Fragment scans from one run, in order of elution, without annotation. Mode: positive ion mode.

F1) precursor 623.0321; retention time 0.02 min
strong (>30%): 477.989 540.007 558.018 623.033
medium (5-30%): 289.944 331.954 351.960 393.970 413.977 415.974 455.988 475.994 541.010
weak (<5%): 287.947 290.929 333.950 353.956 457.984 478.992

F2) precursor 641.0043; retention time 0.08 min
strong (>30%): 602.024
medium (5-30%): 502.207 540.002 582.016 603.034 622.015

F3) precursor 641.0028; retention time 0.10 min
strong (>30%): 602.023
medium (5-30%): 480.919 518.013 540.005 582.030 603.054 604.050

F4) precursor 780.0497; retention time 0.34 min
strong (>30%): 159.028
medium (5-30%): 114.063 116.069 162.077 316.089 451.479 525.999 541.920 580.119 622.027

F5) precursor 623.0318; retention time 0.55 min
strong (>30%): 477.989 540.006 623.032
medium (5-30%): 331.955 351.960 393.971 413.977 415.973 455.987 457.983 475.993 541.009 558.018
weak (<5%): 289.943 353.955 478.989

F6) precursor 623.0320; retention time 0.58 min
strong (>30%): 477.990 540.006 623.031
medium (5-30%): 289.944 331.955 351.961 393.971 413.977 415.973 455.987 457.985 475.994 541.008 558.015
weak (<5%): 287.946 353.954

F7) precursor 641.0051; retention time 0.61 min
strong (>30%): 602.022
medium (5-30%): 326.979 397.502

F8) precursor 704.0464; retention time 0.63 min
strong (>30%): 644.014
medium (5-30%): 420.804 582.008 602.021 603.023 645.011 646.010

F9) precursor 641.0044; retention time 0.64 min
strong (>30%): 602.024
medium (5-30%): 310.949

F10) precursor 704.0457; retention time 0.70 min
strong (>30%): 644.012
medium (5-30%): 363.396 582.043 602.023 602.058 645.006
weak (<5%): 254.929 603.023

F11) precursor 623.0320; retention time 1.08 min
strong (>30%): 477.989 540.006 558.016 623.032
medium (5-30%): 289.944 331.954 351.962 393.970 413.977 415.973 455.987 457.985 475.993 541.010
weak (<5%): 478.989

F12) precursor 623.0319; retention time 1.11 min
strong (>30%): 477.990 540.006 558.017 623.032
medium (5-30%): 269.939 289.943 331.955 351.958 393.970 413.976 415.972 455.987 457.984 475.994 541.010
weak (<5%): 290.927 333.950 353.955 373.964 395.967 478.991 559.020

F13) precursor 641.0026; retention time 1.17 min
strong (>30%): 602.020
medium (5-30%): 185.954 247.958 356.035 498.947 582.013 603.041 641.012

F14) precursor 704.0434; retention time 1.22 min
strong (>30%): 644.013
medium (5-30%): 602.033 645.012
weak (<5%): 140.072 244.967 517.995 582.022 591.943 685.960

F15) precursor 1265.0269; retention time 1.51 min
strong (>30%): 644.016
medium (5-30%): 622.023 645.010 740.708

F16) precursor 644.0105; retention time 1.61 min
strong (>30%): 644.009
medium (5-30%): 200.964 599.949 602.021 603.028 642.008

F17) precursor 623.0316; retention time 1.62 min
strong (>30%): 477.989 540.005 558.016 623.032
medium (5-30%): 289.942 331.953 351.960 353.954 393.970 413.976 415.971 455.985 457.981 475.993 541.010
weak (<5%): 269.935 287.947 333.949 373.962 395.966 478.988 559.016

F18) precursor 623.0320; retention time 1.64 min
strong (>30%): 477.989 540.006 558.017 623.031
medium (5-30%): 331.953 351.961 393.971 413.977 415.973 455.988 457.986 475.994 541.009
weak (<5%): 289.942 353.956 373.963 395.966 559.022

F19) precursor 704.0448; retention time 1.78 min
strong (>30%): 644.011
medium (5-30%): 602.029 645.018
weak (<5%): 570.897

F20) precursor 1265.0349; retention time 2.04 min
strong (>30%): 644.009
medium (5-30%): 622.032 645.020
weak (<5%): 504.777 524.638 538.925 643.644

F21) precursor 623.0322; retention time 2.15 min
strong (>30%): 477.989 540.006 558.017 623.032
medium (5-30%): 289.942 331.953 351.959 393.971 413.978 415.972 455.986 457.985 475.994 478.990 541.009
weak (<5%): 290.928 333.948 353.957 395.964 559.019

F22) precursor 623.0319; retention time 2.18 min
strong (>30%): 477.990 540.006 623.032
medium (5-30%): 331.954 351.959 393.971 413.977 415.972 455.988 457.982 475.994 541.011 558.018
weak (<5%): 287.947 289.943 353.954 478.988 559.020

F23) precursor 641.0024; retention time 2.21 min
strong (>30%): 602.026
medium (5-30%): 540.012 556.249 582.024 641.007

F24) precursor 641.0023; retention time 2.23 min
strong (>30%): 602.027 603.025
medium (5-30%): 290.975 622.018 641.003

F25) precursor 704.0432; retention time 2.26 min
strong (>30%): 644.011
medium (5-30%): 602.026 622.036 645.008 646.024 685.978
weak (<5%): 129.105 536.815 540.013 639.972

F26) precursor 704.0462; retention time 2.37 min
strong (>30%): 644.010
medium (5-30%): 412.054 500.864 602.030 645.005 659.991 685.965

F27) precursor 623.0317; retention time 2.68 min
strong (>30%): 477.989 540.005 558.015 623.031
medium (5-30%): 289.943 331.954 351.959 393.970 413.976 415.972 455.987 475.994 541.008
weak (<5%): 329.961 353.954 373.963 395.964 457.981

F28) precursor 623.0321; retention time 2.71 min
strong (>30%): 477.989 540.006 558.017 623.032
medium (5-30%): 289.943 331.953 351.959 393.970 413.977 415.973 455.987 475.994 541.009
weak (<5%): 287.947 353.955 395.966 457.982 478.989

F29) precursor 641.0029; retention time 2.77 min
strong (>30%): 602.025
medium (5-30%): 372.440 539.997 604.026 630.990 640.998

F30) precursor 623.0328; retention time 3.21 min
strong (>30%): 477.990 540.006 558.018 623.033
medium (5-30%): 289.943 331.954 351.961 393.971 413.977 415.974 455.987 457.983 475.994 541.010
weak (<5%): 274.934 287.947 290.927 311.947 353.957 373.966 395.967 478.985 559.020

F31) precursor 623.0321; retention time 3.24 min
strong (>30%): 477.990 540.006 558.015 623.032
medium (5-30%): 289.941 331.954 351.960 393.971 413.977 415.972 455.988 457.984 475.994 541.008
weak (<5%): 269.937 287.947 290.926 291.938 329.957 333.950 353.954 373.965 395.967 478.988

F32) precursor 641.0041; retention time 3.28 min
strong (>30%): 602.027
medium (5-30%): 156.078 280.204 302.149 603.020

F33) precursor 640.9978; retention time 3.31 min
strong (>30%): 302.134 602.025
medium (5-30%): 227.175 230.111 273.017 303.146 316.965 333.166 382.151 540.010 542.996 582.018 610.145 622.019

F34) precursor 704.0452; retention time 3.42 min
strong (>30%): 644.009
medium (5-30%): 622.037 645.006
weak (<5%): 209.055 215.141 350.936 546.872 609.887

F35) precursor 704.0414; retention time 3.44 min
strong (>30%): 644.010
medium (5-30%): 204.137 406.073 483.814 563.038 598.175 602.013 645.013

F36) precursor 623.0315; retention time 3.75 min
strong (>30%): 477.989 540.006 558.016 623.032
medium (5-30%): 289.944 331.954 351.959 393.971 413.976 415.971 455.987 457.982 475.994 541.009
weak (<5%): 269.937 287.949 290.930 291.937 311.947 329.958 333.949 353.955 373.963 391.973 395.965 478.988 559.021

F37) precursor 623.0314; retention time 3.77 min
strong (>30%): 477.989 540.006 558.017 623.032
medium (5-30%): 289.943 331.953 351.959 353.954 393.971 413.977 415.972 455.987 457.984 475.994 541.007
weak (<5%): 269.937 287.947 290.929 333.953 349.964 373.965 478.987

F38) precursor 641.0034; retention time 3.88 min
strong (>30%): 602.018
medium (5-30%): 130.047 315.164 447.279 522.262 540.002 603.027 641.000

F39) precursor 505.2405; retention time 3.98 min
strong (>30%): 199.022
medium (5-30%): 126.055 168.064 181.012 195.076 224.034 227.176 257.193 271.204 329.210 330.210 347.218 420.204 488.246 502.274 505.236

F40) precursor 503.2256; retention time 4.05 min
strong (>30%): 199.021 287.199
medium (5-30%): 141.018 159.116 161.097 163.001 200.024 211.148 217.032 229.160 251.177 269.191 288.204 327.190 335.239 410.275 411.248 428.279 429.265 430.268 466.222 486.282 503.227
weak (<5%): 121.099 149.132 157.010 185.128 187.108 209.137 227.144 241.160 336.237 337.243 369.209 411.273 487.279

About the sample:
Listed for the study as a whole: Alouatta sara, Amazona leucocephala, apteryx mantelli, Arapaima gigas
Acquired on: maXis
Method: positive ESI, C18, maXis qTOF
Material: gall bladder
Order: primates
Extract: methanol (100%)
Title: BileAcid - AnimalExtracts 88 positive
Keywords: bile acid, animal extract
